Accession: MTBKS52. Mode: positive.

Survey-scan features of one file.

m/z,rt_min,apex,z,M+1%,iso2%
139.990,12.64,5.7e1,-,-,-
143.962,12.64,3.9e1,-,-,-
473.312,12.64,1.2e1,-,-,-
112.521,12.65,3.1e1,-,-,-
223.984,12.69,1.5e1,-,-,-
158.006,12.70,1.5e1,-,-,-
165.986,12.71,1.6e1,-,-,-
142.990,12.71,1.5e1,-,-,-
839.423,12.73,3.3e1,-,-,-
622.312,12.73,2.0e1,-,-,-
125.967,12.73,1.1e1,-,-,-
158.964,12.74,3.8e1,-,-,-
182.962,12.74,3.2e1,-,-,-
156.992,12.75,1.8e1,-,-,-
128.949,12.75,1.4e1,-,-,-
184.983,12.76,4.7e1,-,-,-
241.876,12.76,1.7e1,-,-,-
140.955,12.76,1.3e1,-,-,-
856.442,12.78,1.2e1,-,-,-
178.998,12.79,1.2e1,-,-,-
130.971,12.79,1.1e1,-,-,-
137.964,12.80,1.1e1,-,-,-
100.013,12.84,1.4e1,-,-,-
509.256,12.85,5.9e1,-,-,-
141.965,12.86,3.9e1,-,-,-
335.236,12.88,2.0e1,-,-,-
100.016,12.90,1.5e1,-,-,-
142.989,12.91,1.5e1,-,-,-
223.977,12.91,1.4e1,-,-,-
130.010,12.91,1.1e1,-,-,-
110.021,12.92,2.9e1,-,-,-
531.229,12.94,6.3e1,-,-,-
101.075,12.94,2.1e1,-,-,-
567.153,12.94,1.4e1,-,-,-
747.370,12.96,2.0e1,-,-,-
338.261,12.96,6.0e1,-,-,-
491.239,12.96,4.2e1,-,-,-
139.989,12.97,5.8e1,-,-,-
531.367,12.98,2.7e1,-,-,-
223.983,12.98,1.8e1,-,-,-
339.258,12.98,1.5e1,-,-,-
115.968,12.99,2.8e1,-,-,-
113.019,13.00,3.3e1,-,-,-
565.158,13.00,2.7e1,-,-,-
563.148,13.00,1.4e1,-,-,-
711.414,13.01,1.6e1,-,-,-
137.964,13.01,1.4e1,-,-,-
890.455,13.01,1.2e1,-,-,-
338.261,13.05,3.3e1,-,-,-
110.020,13.05,2.1e1,-,-,-
145.955,13.05,1.9e1,-,-,-
117.966,13.05,1.1e1,-,-,-
634.397,13.06,1.6e1,-,-,-
340.336,13.06,2.5e1,-,-,-
531.374,13.06,2.3e1,-,-,-
128.950,13.07,1.6e1,-,-,-
158.960,13.08,2.6e1,-,-,-
813.393,13.08,1.1e1,-,-,-
101.510,13.08,1.1e1,-,-,-
545.345,13.09,3.8e1,-,-,-
140.996,13.09,3.2e1,-,-,-
100.013,13.09,1.7e1,-,-,-
840.426,13.10,2.1e1,-,-,-
183.140,13.10,1.2e1,-,-,-
140.963,13.11,1.3e1,-,-,-
383.259,13.12,1.7e1,-,-,-
245.871,13.12,1.2e1,-,-,-
184.979,13.12,5.1e1,-,-,-
353.255,13.12,3.0e1,-,-,-
149.025,13.12,1.1e1,-,-,-
139.991,13.13,6.3e1,-,-,-
839.423,13.13,4.7e1,-,-,-
279.182,13.14,3.6e1,-,-,-
117.962,13.14,1.2e1,-,-,-
112.518,13.15,2.7e1,-,-,-
115.965,13.16,3.0e1,-,-,-
182.954,13.16,2.2e1,-,-,-
338.256,13.17,6.5e1,-,-,-
491.136,13.17,5.2e1,-,-,-
473.151,13.17,1.3e1,-,-,-
186.971,13.17,3.2e1,-,-,-
261.210,13.18,1.2e1,-,-,-
142.997,13.20,1.4e1,-,-,-
128.953,13.20,1.2e1,-,-,-
143.962,13.21,4.3e1,-,-,-
113.967,13.21,2.2e1,-,-,-
112.522,13.22,2.5e1,-,-,-
507.289,13.22,1.6e1,-,-,-
409.078,13.22,1.1e1,-,-,-
264.223,13.23,1.6e1,-,-,-
269.957,13.23,1.1e1,-,-,-
178.993,13.23,1.1e1,-,-,-
869.414,13.24,4.3e1,-,-,-
458.201,13.24,2.1e1,-,-,-
491.137,13.25,6.4e1,1,25,-
184.983,13.25,4.8e1,-,-,-
263.225,13.27,5.3e1,-,-,-
436.217,13.27,2.8e1,-,-,-
433.201,13.28,1.3e1,-,-,-
145.950,13.28,2.3e1,-,-,-
141.984,13.29,3.9e1,-,-,-
223.981,13.29,2.6e1,-,-,-
101.077,13.30,2.1e1,-,-,-
158.007,13.30,1.4e1,-,-,-
184.982,13.31,6.8e1,-,-,-
112.519,13.31,3.0e1,-,-,-
115.969,13.31,2.6e1,-,-,-
110.022,13.31,2.5e1,-,-,-
158.963,13.32,2.4e1,-,-,-
245.873,13.32,1.5e1,-,-,-
839.411,13.33,3.6e1,-,-,-
243.878,13.33,2.8e1,-,-,-
144.986,13.33,1.2e1,-,-,-
435.217,13.34,4.4e1,-,-,-
113.018,13.34,3.1e1,-,-,-
165.983,13.34,1.3e1,-,-,-
128.956,13.34,1.1e1,-,-,-
139.991,13.35,6.7e1,-,-,-
284.903,13.35,1.5e1,-,-,-
117.966,13.36,1.2e1,-,-,-
537.141,13.37,1.6e1,-,-,-
145.954,13.38,2.1e1,-,-,-
243.880,13.39,2.5e1,-,-,-
448.217,13.39,3.1e1,-,-,-
493.132,13.40,1.3e1,-,-,-
335.237,13.40,1.1e1,-,-,-
178.986,13.40,1.1e1,-,-,-
241.874,13.41,1.6e1,-,-,-
140.993,13.43,3.3e1,-,-,-
165.986,13.43,1.5e1,-,-,-
506.224,13.44,4.9e1,-,-,-
839.424,13.44,3.0e1,-,-,-
917.432,13.44,2.5e1,-,-,-
639.083,13.44,1.8e1,-,-,-
113.021,13.45,1.8e1,-,-,-
158.004,13.45,1.3e1,-,-,-
457.207,13.45,2.8e1,-,-,-
1019.334,13.45,1.3e1,-,-,-
186.980,13.46,2.9e1,-,-,-
840.414,13.46,1.9e1,-,-,-
506.216,13.47,5.8e1,-,-,-
142.985,13.47,1.3e1,-,-,-
284.903,13.47,1.1e1,-,-,-
140.998,13.48,2.8e1,-,-,-
435.215,13.48,2.5e1,-,-,-
541.149,13.49,6.4e1,-,-,-
304.958,13.49,2.8e1,-,-,-
139.987,13.50,6.2e1,-,-,-
290.596,13.50,5.1e1,-,-,-
141.958,13.50,2.7e1,-,-,-
291.598,13.50,2.6e1,-,-,-
182.963,13.50,2.4e1,-,-,-
711.130,13.50,2.2e1,-,-,-
223.983,13.50,2.0e1,-,-,-
839.431,13.52,3.0e1,-,-,-
536.153,13.52,2.7e1,-,-,-
781.250,13.52,1.1e1,-,-,-
529.336,13.53,1.5e1,-,-,-
579.149,13.53,1.4e1,-,-,-
100.513,13.55,5.2e1,-,-,-
435.220,13.55,2.5e1,-,-,-
712.141,13.55,1.2e1,-,-,-
491.236,13.56,2.9e1,-,-,-
263.226,13.56,1.4e1,-,-,-
571.423,13.56,1.2e1,-,-,-
536.139,13.56,3.9e1,-,-,-
988.426,13.56,2.7e1,-,-,-
186.971,13.56,2.6e1,-,-,-
540.151,13.57,6.7e1,-,-,-
711.145,13.57,3.9e1,-,-,-
521.196,13.57,1.4e1,-,-,-
1503.545,13.57,1.3e1,-,-,-
111.523,13.58,4.8e1,-,-,-
947.433,13.58,2.7e1,-,-,-
457.208,13.58,2.2e1,-,-,-
713.138,13.58,2.0e1,-,-,-
537.148,13.59,5.3e1,1,44,-
1022.361,13.59,3.6e1,-,-,-
507.224,13.59,2.5e1,-,-,-
545.158,13.59,1.2e1,-,-,-
139.990,13.60,5.9e1,-,-,-
271.082,13.60,4.3e1,-,-,-
917.429,13.60,3.4e1,1,65,-
947.449,13.60,2.6e1,-,-,-
243.872,13.60,2.1e1,-,-,-
987.424,13.61,6.1e1,-,-,-
639.071,13.61,2.7e1,-,-,-
101.076,13.61,1.7e1,-,-,-
142.988,13.61,1.5e1,-,-,-
511.188,13.61,4.9e1,-,-,-
1023.376,13.61,3.7e1,1,46,-
511.698,13.61,3.7e1,-,-,-
300.969,13.61,2.8e1,-,-,-
539.646,13.61,1.6e1,-,-,-
510.198,13.61,1.4e1,-,-,-
139.987,13.62,5.6e1,-,-,-
536.147,13.62,4.2e1,-,-,-
711.155,13.62,4.2e1,-,-,-
304.957,13.62,4.1e1,-,-,-
113.015,13.62,3.0e1,-,-,-
